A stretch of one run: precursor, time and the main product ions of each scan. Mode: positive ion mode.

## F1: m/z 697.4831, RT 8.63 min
strong (>30%): 115.0783 117.0956 157.1274 175.1367 186.1269 233.1764 313.2037 389.2135 389.2510 447.2627 505.2990 621.3838 670.4530 670.9528 679.4355
medium (5-30%): 133.0911 447.2920 503.3021

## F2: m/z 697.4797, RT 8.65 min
strong (>30%): 115.0788 117.0585 117.0947 157.1281 175.1361 233.1797 389.2162 389.2502 447.2594 505.2972 505.3348 563.3411 621.3942 670.4597
medium (5-30%): 313.2034 670.9711 679.4421 693.9777

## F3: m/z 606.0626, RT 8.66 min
strong (>30%): 606.0627
medium (5-30%): 99.0864 117.0937 175.1367 331.2141 389.2490 404.2386 437.2403 447.2923 491.3017 495.2808 505.3354 549.3425 553.3163 563.3742 603.4034 603.7104 604.4021

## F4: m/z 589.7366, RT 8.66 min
strong (>30%): 117.0959 133.0911 175.1353 233.1760 313.2004 331.2105 389.2511 393.2111 447.2938 451.2524 469.2926 505.3386 563.3484 563.3786 567.3411
medium (5-30%): 89.0660 429.2858 506.3427

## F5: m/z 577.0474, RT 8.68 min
strong (>30%): 577.0444
medium (5-30%): 117.0953 133.0890 175.1371 233.1775 313.1948 331.2095 349.1834 389.2495 425.2426 447.2909 505.3287 523.3145 534.3380 563.3711 575.3851 575.4235
weak (<5%): 371.2487

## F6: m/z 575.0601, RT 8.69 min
strong (>30%): 117.0955 133.0908 175.1352 349.1880 371.2475 389.2521 447.2953 448.2982 476.2986 505.3242 523.3065 563.3815 572.0378
medium (5-30%): 177.1190 331.2076 418.2628 503.3211 573.3603

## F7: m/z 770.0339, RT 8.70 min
strong (>30%): 108.0917 115.0796 117.0938 157.1253 175.1378 186.1278 233.1789 447.2972 535.3145 651.3932 709.4370 766.5132 767.4713
medium (5-30%): 103.0441 331.2115 389.2543 419.2313 477.2674

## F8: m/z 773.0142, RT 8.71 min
strong (>30%): 773.0098
medium (5-30%): 117.0952 175.1373 233.1763 709.4266
weak (<5%): 99.0832 103.0438 115.0808 157.1267 186.1274 331.2096 389.2538 419.2250 447.2944 563.3776 593.3542 651.3959 767.4771

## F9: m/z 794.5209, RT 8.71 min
strong (>30%): 794.5213
medium (5-30%): 117.0952 175.1359
weak (<5%): 87.0496 99.0829 103.0440 157.1075 157.1274 186.1275 215.1488 233.1793 389.2516 447.2986 505.3386 521.2928 563.3782 753.4599 792.5281

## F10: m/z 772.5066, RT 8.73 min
strong (>30%): 772.5083
medium (5-30%): 117.0947 175.1359
weak (<5%): 87.0491 99.0845 103.0422 115.0811 157.1272 186.1296 233.1812 313.2029 447.2936 477.2658 505.3347 535.3113 593.3498 709.4331 767.4809

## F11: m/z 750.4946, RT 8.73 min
strong (>30%): 750.4949
medium (5-30%): 117.0946 175.1363 747.4858 747.8199 748.1531
weak (<5%): 87.0484 103.0446 108.0893 157.1257 186.1292 233.1769 375.1993 389.2538 433.2468 505.3340 723.4485 748.4859

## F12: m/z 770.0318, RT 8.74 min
strong (>30%): 117.0953 157.1253 175.1357 233.1792 389.2548 447.2953 505.3350 766.5189 767.4869
medium (5-30%): 103.0436 108.0899 115.0786 157.1125 186.1279 563.3878 621.4207 709.4388 768.4800

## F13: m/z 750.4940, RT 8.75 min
strong (>30%): 750.4963
medium (5-30%): 117.0953 175.1367 747.4841 747.8174 748.1534
weak (<5%): 103.0427 157.1257 233.1799 375.1986 389.2507 433.2465 447.2933 491.2800 505.3345 563.3755 723.4441 748.4893

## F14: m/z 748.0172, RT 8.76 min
strong (>30%): 117.0962 175.1366 375.1987 744.8474 745.1835 745.5187 745.8535
medium (5-30%): 103.0436 115.0798 157.1240 186.1262 233.1812 389.2511 433.2479 447.2942 665.4120 723.4540 744.4947

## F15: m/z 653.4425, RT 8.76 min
strong (>30%): 99.0846 108.0908 115.0796 117.0944 133.0910 144.0819 175.1348 176.1439 177.1134 233.1786 389.2514 447.2930 505.3368 525.2881 583.3358 650.4185 651.0928 651.4337

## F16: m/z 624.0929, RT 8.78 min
strong (>30%): 87.0506 99.0848 108.0897 115.0797 117.0948 133.0889 175.1363 177.1179 389.2497 447.2963 491.3136 505.3323 563.3810 621.0709 621.4071 622.0258 622.4154
medium (5-30%): 331.2108

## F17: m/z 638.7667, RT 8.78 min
strong (>30%): 99.0858 115.0792 117.0959 133.0896 166.0937 175.1374 177.1163 331.2108 371.2441 389.2506 447.2951 505.3434 506.3360 539.3068 563.3785 597.3585 600.3796 621.4131

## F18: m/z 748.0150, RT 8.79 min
strong (>30%): 103.0427 117.0952 447.2984 744.5032 744.8477 745.0102 745.1785 745.5193
medium (5-30%): 87.0471 99.0859 157.1081 157.1273 175.1387 186.1279 233.1798 389.2501 505.3338 745.8443

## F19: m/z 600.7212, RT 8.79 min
strong (>30%): 600.7164
medium (5-30%): 117.0963 186.1273 233.1810 273.1666 331.2084 363.1656 371.2467 389.2570 429.2824 447.2960 454.2664 477.2976 505.3371 563.3834 581.7120 595.3514
weak (<5%): 118.0994

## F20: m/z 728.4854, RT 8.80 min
strong (>30%): 728.4814
medium (5-30%): 117.0959 175.1380 447.2918
weak (<5%): 115.0803 117.0597 133.0904 157.1267 233.1777 371.2391 389.2216 389.2510 447.2597 505.3081 621.3849 673.7842 679.4363 703.4536

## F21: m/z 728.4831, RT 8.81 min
strong (>30%): 728.4796
medium (5-30%): 117.0949 447.2981
weak (<5%): 99.0846 115.0794 117.0613 175.1370 233.1784 389.2162 389.2527 447.2624 505.2970 505.3310 563.3378 563.3849 621.3843 699.9837 703.4552

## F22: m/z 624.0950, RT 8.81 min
strong (>30%): 87.0486 89.0637 117.0955 133.0915 157.1248 175.1363 233.1779 313.2001 331.2128 389.2505 437.2368 447.2930 491.3045 505.3399 563.3779 611.3690 621.4246 622.0282

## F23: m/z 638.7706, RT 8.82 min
strong (>30%): 87.0492 99.0867 117.0952 133.0901 175.1372 186.1297 389.2490 426.2621 447.2933 481.2639 505.3328 539.2992 545.3679 563.3765 564.3834 597.3463 635.4081 635.7290

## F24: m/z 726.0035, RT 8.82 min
strong (>30%): 117.0955 157.1272 175.1362 389.2515 505.3096
medium (5-30%): 99.0843 115.0781 133.0913 233.1803 331.2079 447.2578 447.2934 563.3479 621.3970 679.4492 703.4592 703.7907 722.4893

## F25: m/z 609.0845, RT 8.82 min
strong (>30%): 117.0952 133.0902 175.1363 177.1166 313.1996 389.2529 447.2930 451.2502 505.3354 563.3732 567.3406 606.0621
medium (5-30%): 87.0491 99.0870 115.0784 393.2149 469.7926 606.3973

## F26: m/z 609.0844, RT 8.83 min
strong (>30%): 87.0498 117.0949 133.0906 144.0830 175.1379 313.2003 331.2094 371.2380 382.2237 389.2516 393.2114 447.2949 448.3010 451.2518 505.3356 567.3357 606.0670 606.4005

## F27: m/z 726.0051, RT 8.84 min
strong (>30%): 117.0588 117.0952 157.1067 175.1366 389.2505 621.3978 679.4293
medium (5-30%): 157.1267 233.1777 447.2640 447.2922 563.3419 699.4755 703.7913 704.1302 722.4817 722.9982 723.4835

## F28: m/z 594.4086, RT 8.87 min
strong (>30%): 115.0807 117.0960 175.1369 177.1182 313.2029 331.2126 349.1873 371.2462 389.2564 407.2259 429.2790 447.2922 448.2931 476.2982 505.3365 581.3516 591.3737 591.7292

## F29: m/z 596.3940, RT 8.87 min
strong (>30%): 596.3946
medium (5-30%): 117.0953 133.0894 175.1378 389.2526 447.2902 505.3340 563.3755 581.3472 593.3771
weak (<5%): 89.0648 313.1974 331.2090 407.2267 445.2779 465.2656 505.8268 506.3420

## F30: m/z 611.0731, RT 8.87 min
strong (>30%): 611.0694
medium (5-30%): 89.0638 117.0956 389.2516 393.2088 447.2958 505.3264
weak (<5%): 87.0506 133.0889 144.0813 175.1359 177.1174 411.2494 451.2467 469.2914 498.3044 563.3809 567.3247

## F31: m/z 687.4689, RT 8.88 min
strong (>30%): 87.0494 99.0855 117.0958 133.0889 157.1255 175.1368 233.1824 313.2032 447.2971 505.3351 563.3695 565.3676 629.4201 629.7571 630.0964 679.4539 684.9565 685.7158

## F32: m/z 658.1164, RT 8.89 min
strong (>30%): 87.0485 99.0849 115.0788 117.0948 133.0896 175.1367 177.1145 233.1794 313.2004 331.2107 377.2130 389.2543 447.2893 505.3354 621.4145 654.7637 655.0944 655.4270

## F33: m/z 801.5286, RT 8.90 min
strong (>30%): 801.5288
medium (5-30%): 117.0950 175.1368 186.1290
weak (<5%): 103.0449 115.0787 157.1257 233.1776 389.2515 447.2957 477.2722 505.3337 535.3107 563.3754 593.3474 651.3962 709.4274 767.4778

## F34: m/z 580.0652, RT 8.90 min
strong (>30%): 87.0473 117.0947 133.0910 175.1358 299.1444 313.1967 331.2088 389.2547 447.2964 448.2960 505.3377 537.3267
medium (5-30%): 99.0850 345.2042 387.2396 503.3139 563.3782 577.3989

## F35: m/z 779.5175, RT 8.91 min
strong (>30%): 779.5175
medium (5-30%): 117.0958 175.1369 447.2925
weak (<5%): 99.0846 157.1076 157.1264 186.1288 233.1785 389.2516 433.2458 489.3286 491.2874 505.3392 563.3842 607.3680 665.4149 723.4471

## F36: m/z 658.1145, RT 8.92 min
strong (>30%): 87.0487 89.0650 99.0846 115.0782 117.0943 133.0907 144.0824 157.1256 175.1381 177.1160 233.1772 389.2471 447.2907 505.3359 563.3759 565.3535 621.4245 655.4271

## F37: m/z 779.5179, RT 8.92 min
strong (>30%): 779.5170
medium (5-30%): 117.0949 157.1252 175.1374
weak (<5%): 99.0855 103.0432 115.0795 233.1782 313.2014 389.2558 447.2950 505.3347 549.3322 563.3704 607.3708 665.4075 679.4624 723.4491

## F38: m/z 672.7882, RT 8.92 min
strong (>30%): 670.4597 670.9584
medium (5-30%): 87.0479 99.0847 117.0954 133.0908 175.1371 313.2029 389.2574 447.2930 505.3348 506.3116 563.3774 641.3745 669.4490 669.7591 669.9438 670.1000

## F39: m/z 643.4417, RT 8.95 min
strong (>30%): 99.0858 117.0941 144.0818 175.1376 177.1176 371.2448 389.2511 390.2576 447.2924 448.2971 463.2878 505.3364 563.3773 609.4050 621.4174 640.0842 640.4206 641.4334

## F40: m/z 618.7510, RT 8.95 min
strong (>30%): 117.0945 615.4050 615.7411 616.0714
medium (5-30%): 99.0857 115.0788 157.1248 175.1364 313.1988 363.1683 389.2513 396.2232 447.2961 449.2729 463.2843 505.3359 563.3806 616.4140

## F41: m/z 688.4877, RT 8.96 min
strong (>30%): 99.0848 115.0804 117.0951 133.0900 175.1366 233.1774 389.2548 447.2941 505.3371 563.3797 621.4189 684.9631 685.4592
medium (5-30%): 87.0485 157.1263 331.2134 685.4216 686.4494

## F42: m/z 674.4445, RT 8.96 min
strong (>30%): 674.4420
medium (5-30%): 87.0492 99.0853 115.0797 117.0954 133.0899 175.1358 331.2087 389.2505 447.2898 563.3823 641.3767 670.9575 671.4189 671.4601 671.9702
weak (<5%): 621.4233 672.7495

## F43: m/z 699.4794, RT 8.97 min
strong (>30%): 699.4789
medium (5-30%): 389.2515 447.2959 505.3350 563.3777
weak (<5%): 99.0847 117.0953 157.1075 175.1375 186.1281 233.1800 313.1996 331.2125 448.2997 621.4181 674.4415 679.4591 696.4704

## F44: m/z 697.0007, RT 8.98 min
strong (>30%): 117.0951 157.1230 175.1372 233.1774 331.2126 389.2555 447.2921 505.3373 563.3752 621.4196 679.4597 693.4563 693.7894
medium (5-30%): 99.0854 115.0803 157.1120 186.1289 313.1997

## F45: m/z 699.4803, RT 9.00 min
strong (>30%): 699.4785
medium (5-30%): 117.0957 389.2541 447.2939 505.3376
weak (<5%): 99.0842 157.1075 157.1257 175.1360 186.1279 233.1782 313.2019 331.2123 371.2449 563.3776 621.4214 679.4620 696.2220

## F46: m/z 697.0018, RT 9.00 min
strong (>30%): 117.0957 175.1361 389.2532 447.2950 505.3351 693.4563 693.7911 694.1281 694.4583
medium (5-30%): 99.0852 157.1255 186.1281 233.1778 331.2107 563.3782 621.4204 679.4611 694.7950

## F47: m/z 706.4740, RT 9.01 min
strong (>30%): 99.0843 117.0955 133.0900 175.1353 703.4588 706.4687
medium (5-30%): 89.0648 115.0783 157.1278 177.1170 184.0753 233.1783 521.3332 639.3930 648.7687 649.0974 670.4580 703.7906

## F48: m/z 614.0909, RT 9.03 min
strong (>30%): 117.0947 175.1380 389.2506 447.2925 505.3356 611.0696 611.3924 611.8906 612.4034
medium (5-30%): 87.0488 89.0647 99.0852 115.0774 157.1268 177.1160 331.2100 355.0774 563.3708

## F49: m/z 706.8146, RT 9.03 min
strong (>30%): 89.0627 115.0799 117.0962 133.0906 157.1262 166.0918 175.1363 177.1165 184.0795 233.1788 393.2117 491.3188 505.3298 521.3346 681.4413 703.4651
medium (5-30%): 649.4437 683.4157

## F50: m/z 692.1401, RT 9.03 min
strong (>30%): 87.0489 99.0844 115.0799 117.0955 133.0897 175.1361 177.1144 389.2557 447.2959 505.3308 563.3752 679.4608 688.7803 689.1130 689.4564
medium (5-30%): 89.0637 157.1260 621.4142

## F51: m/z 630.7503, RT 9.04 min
strong (>30%): 223.0677 285.0131 299.0647 355.0724 356.0728 630.7497
medium (5-30%): 117.0944 224.0683 225.0474 226.0466 286.0125 300.0656 357.0698 359.0301 371.1051 372.1033 389.2529 447.2960

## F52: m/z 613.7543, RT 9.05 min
strong (>30%): 117.0957 389.2522 447.2902 505.3340 611.3910 611.8931
medium (5-30%): 87.0492 157.1270 175.1375 313.2048 331.2118 349.1868 355.0722 465.2633 563.3723 581.3627 610.3972 610.7342

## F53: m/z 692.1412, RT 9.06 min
strong (>30%): 99.0850 115.0796 117.0960 133.0901 157.1253 175.1372 233.1783 389.2476 447.2935 505.3348 549.3569 563.3774 621.4264 688.7842 689.1161 689.4553
medium (5-30%): 89.0634 177.1170

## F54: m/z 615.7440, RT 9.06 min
strong (>30%): 615.7418
medium (5-30%): 117.0947 157.1088 175.1378 233.1794 349.1900 389.2513 447.2956 505.3329 563.3805 581.3646
weak (<5%): 133.0891 313.2033 331.2114 467.2992 476.2993 506.3420 612.4030

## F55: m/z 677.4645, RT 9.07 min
strong (>30%): 89.0646 99.0847 115.0787 117.0957 133.0895 175.1374 177.1148 505.3345 623.3976 667.4186 674.1150 674.4454 674.7083 674.7853
medium (5-30%): 157.1277 233.1764 493.3036 639.4020

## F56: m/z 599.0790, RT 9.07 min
strong (>30%): 89.0633 117.0956 175.1374 331.2122 363.2023 389.2516 447.2979 505.3408 563.3776 595.3704 595.7248 595.8923 596.3846
medium (5-30%): 115.0795 313.1980 448.2996 454.2859 537.3245

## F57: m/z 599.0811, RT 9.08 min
strong (>30%): 87.0477 117.0957 133.0910 157.1282 175.1369 305.1624 313.2028 363.2013 389.2532 447.2933 479.2823 505.3330 537.3309 563.3829 595.3632 596.3893
medium (5-30%): 371.2409 596.7296

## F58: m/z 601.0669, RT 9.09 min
strong (>30%): 601.0656
medium (5-30%): 89.0646 117.0951 157.1246 175.1370 389.2551 421.2382 447.2982 505.3377 563.3716
weak (<5%): 81.0361 313.2016 331.2145 363.2045 371.2444 483.3059 512.3289 598.4041

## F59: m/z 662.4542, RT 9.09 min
strong (>30%): 115.0797 117.0949 133.0900 175.1352 177.1163 233.1781 505.3362 659.4386 659.7695 660.1009 660.4401
medium (5-30%): 89.0631 99.0850 157.1238 405.2486 447.2938 595.3650 609.3843

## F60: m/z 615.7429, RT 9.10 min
strong (>30%): 615.7418
medium (5-30%): 89.0629 117.0961 133.0904 175.1374 349.1835 389.2459 447.2915 505.3274 563.3723
weak (<5%): 99.0841 115.0825 331.2032 371.2415 506.3358 534.3453 581.3660 612.3950

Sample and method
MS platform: impact
Preparation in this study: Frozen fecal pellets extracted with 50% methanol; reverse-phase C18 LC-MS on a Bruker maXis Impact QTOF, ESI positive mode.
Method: LC-MS C18 positive ESI, maXis Impact
Run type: pooled QC
